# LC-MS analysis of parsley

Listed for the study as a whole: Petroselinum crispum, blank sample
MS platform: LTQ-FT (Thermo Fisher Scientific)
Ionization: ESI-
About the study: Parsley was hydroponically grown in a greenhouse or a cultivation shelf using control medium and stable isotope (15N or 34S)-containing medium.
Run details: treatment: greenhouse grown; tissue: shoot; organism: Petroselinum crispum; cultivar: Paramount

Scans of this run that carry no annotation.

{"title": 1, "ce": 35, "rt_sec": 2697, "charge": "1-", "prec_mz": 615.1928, "mzs": [215.141, 285.212, 373.261, 399.158, 417.167, 541.193, 553.185, 571.189, 596.206, 597.230], "intensities": [2, 4, 10, 26, 17, 100, 56, 49, 4, 15]}

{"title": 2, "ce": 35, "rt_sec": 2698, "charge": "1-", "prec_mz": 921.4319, "mzs": [563.328, 583.097, 672.766, 724.107, 738.510, 744.217, 745.407, 775.143, 777.209, 783.962, 859.112, 873.330, 877.201, 903.406], "intensities": [25, 19, 33, 20, 12, 37, 17, 24, 12, 15, 38, 28, 36, 100]}

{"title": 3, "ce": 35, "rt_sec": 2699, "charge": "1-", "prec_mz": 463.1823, "mzs": [149.020, 160.948, 173.091, 175.049, 191.143, 193.045, 235.110, 293.212, 300.145, 301.170, 331.171, 337.122, 403.183, 445.282], "intensities": [16, 6, 5, 11, 9, 79, 36, 9, 20, 100, 25, 22, 6, 15]}

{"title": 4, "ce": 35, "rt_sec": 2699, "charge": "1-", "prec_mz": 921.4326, "mzs": [421.515, 465.141, 503.512, 599.452, 609.626, 731.063, 741.354, 745.476, 756.398, 759.586, 831.436, 861.417, 873.359, 877.101], "intensities": [10, 19, 53, 17, 20, 9, 46, 100, 16, 10, 31, 13, 20, 22]}

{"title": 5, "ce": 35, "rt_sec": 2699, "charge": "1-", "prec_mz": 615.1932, "mzs": [215.149, 285.149, 373.143, 399.141, 417.182, 541.221, 553.207, 571.214, 597.147], "intensities": [2, 4, 10, 26, 18, 100, 57, 58, 17]}

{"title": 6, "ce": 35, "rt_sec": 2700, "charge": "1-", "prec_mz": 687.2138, "mzs": [543.200, 585.306, 625.267], "intensities": [100, 18, 4]}

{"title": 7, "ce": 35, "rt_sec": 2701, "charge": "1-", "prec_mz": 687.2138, "mzs": [543.197, 585.268, 625.172], "intensities": [100, 20, 4]}

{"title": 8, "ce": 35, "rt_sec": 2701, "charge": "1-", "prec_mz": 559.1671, "mzs": [159.095, 164.070, 179.082, 285.090, 373.102, 379.192, 383.204, 399.178, 417.111, 418.171, 471.127, 515.193, 540.366, 541.392], "intensities": [6, 22, 57, 8, 22, 10, 12, 100, 97, 11, 6, 54, 9, 13]}

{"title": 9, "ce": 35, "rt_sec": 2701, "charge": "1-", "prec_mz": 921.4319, "mzs": [420.310, 444.295, 521.323, 569.938, 669.460, 742.568, 764.461, 779.428, 801.424, 832.451, 862.071, 880.350, 892.327, 904.207], "intensities": [26, 18, 17, 17, 35, 33, 17, 41, 31, 34, 34, 39, 25, 100]}

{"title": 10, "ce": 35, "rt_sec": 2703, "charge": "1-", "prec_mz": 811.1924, "mzs": [635.408, 636.368, 649.419, 731.484, 732.430, 768.127], "intensities": [6, 4, 2, 3, 3, 100]}

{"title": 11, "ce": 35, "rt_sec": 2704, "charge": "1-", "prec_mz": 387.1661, "mzs": [181.112, 183.082, 225.192, 327.177, 343.133, 345.175, 369.190, 372.281], "intensities": [58, 4, 100, 32, 3, 18, 2, 4]}

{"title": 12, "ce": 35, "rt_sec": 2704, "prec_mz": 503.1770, "mzs": [161.025, 209.089, 371.324, 457.180], "intensities": [7, 3, 100, 8]}

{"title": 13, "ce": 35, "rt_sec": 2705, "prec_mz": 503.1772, "mzs": [161.050, 209.165, 371.237, 457.156], "intensities": [6, 3, 100, 9]}

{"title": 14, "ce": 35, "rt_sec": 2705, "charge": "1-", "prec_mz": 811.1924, "mzs": [635.337, 636.507, 731.560, 767.500, 768.331], "intensities": [4, 2, 3, 13, 100]}

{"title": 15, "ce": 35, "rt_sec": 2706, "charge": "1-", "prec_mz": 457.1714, "mzs": [191.069, 233.089, 272.252, 293.127, 413.149, 439.191], "intensities": [7, 27, 2, 100, 2, 2]}

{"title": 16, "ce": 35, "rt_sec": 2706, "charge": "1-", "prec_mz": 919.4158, "mzs": [479.233, 563.809, 568.496, 595.653, 599.198, 700.957, 743.486, 761.321, 801.426, 833.151, 857.397, 871.075, 875.484, 901.432], "intensities": [10, 10, 17, 15, 10, 13, 100, 26, 11, 10, 13, 24, 27, 49]}

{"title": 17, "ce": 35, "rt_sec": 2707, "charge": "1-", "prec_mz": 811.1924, "mzs": [767.171], "intensities": [100]}

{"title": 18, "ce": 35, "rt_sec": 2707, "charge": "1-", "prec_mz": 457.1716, "mzs": [148.978, 191.007, 233.157, 293.048, 397.319], "intensities": [5, 8, 23, 100, 2]}

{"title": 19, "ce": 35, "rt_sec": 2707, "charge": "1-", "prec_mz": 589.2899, "mzs": [555.358, 571.307, 573.275], "intensities": [7, 100, 4]}

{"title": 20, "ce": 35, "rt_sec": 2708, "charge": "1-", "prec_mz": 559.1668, "mzs": [159.067, 164.108, 179.102, 373.215, 383.019, 399.159, 400.109, 417.150, 418.074, 419.251, 471.210, 515.243, 540.153, 541.129], "intensities": [7, 15, 39, 26, 11, 100, 6, 90, 26, 7, 8, 57, 8, 15]}

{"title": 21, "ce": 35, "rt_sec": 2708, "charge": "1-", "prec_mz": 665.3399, "mzs": [309.356, 471.231, 489.307, 507.399, 587.287, 601.306, 603.399, 605.338, 618.861, 621.222, 629.286, 635.464, 646.672, 647.312], "intensities": [2, 3, 100, 2, 3, 2, 8, 14, 3, 7, 6, 3, 5, 40]}

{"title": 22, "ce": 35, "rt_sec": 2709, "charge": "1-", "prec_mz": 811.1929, "mzs": [767.197], "intensities": [100]}

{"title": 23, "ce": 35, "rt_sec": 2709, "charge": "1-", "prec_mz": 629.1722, "mzs": [393.291, 417.085, 418.068, 453.266, 464.419, 465.339, 508.292, 509.238, 547.217, 569.455, 573.249, 585.170, 599.176, 611.459], "intensities": [23, 18, 16, 27, 15, 44, 21, 32, 16, 25, 35, 91, 40, 100]}

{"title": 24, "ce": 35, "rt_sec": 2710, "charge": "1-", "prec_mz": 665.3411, "mzs": [471.343, 489.433, 503.399, 603.400, 605.313, 621.317, 629.188, 647.225], "intensities": [5, 100, 5, 5, 7, 9, 6, 46]}

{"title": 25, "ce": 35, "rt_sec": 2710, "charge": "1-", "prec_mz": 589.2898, "mzs": [469.300, 555.287, 571.337, 573.353], "intensities": [2, 7, 100, 3]}

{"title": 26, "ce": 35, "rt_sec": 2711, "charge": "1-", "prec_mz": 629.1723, "mzs": [253.100, 337.259, 393.302, 411.287, 453.294, 467.490, 469.705, 497.518, 509.210, 531.440, 571.393, 585.389, 610.538, 611.353], "intensities": [29, 36, 26, 43, 36, 40, 35, 25, 58, 34, 34, 100, 58, 55]}

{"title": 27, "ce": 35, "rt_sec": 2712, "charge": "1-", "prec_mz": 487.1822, "mzs": [157.027, 173.033, 175.087, 201.168, 310.121, 351.177, 369.185, 381.247, 425.141, 427.194, 442.725, 451.232, 468.502, 469.201], "intensities": [14, 16, 42, 6, 5, 9, 15, 7, 15, 58, 7, 11, 16, 100]}

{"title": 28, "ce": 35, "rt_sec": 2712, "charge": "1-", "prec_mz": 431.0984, "mzs": [269.078, 311.073], "intensities": [100, 3]}

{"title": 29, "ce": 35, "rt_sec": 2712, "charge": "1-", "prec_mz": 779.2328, "mzs": [330.117, 531.226, 735.119], "intensities": [3, 2, 100]}

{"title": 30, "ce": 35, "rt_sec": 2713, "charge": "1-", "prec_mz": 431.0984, "mzs": [269.037, 311.153], "intensities": [100, 3]}
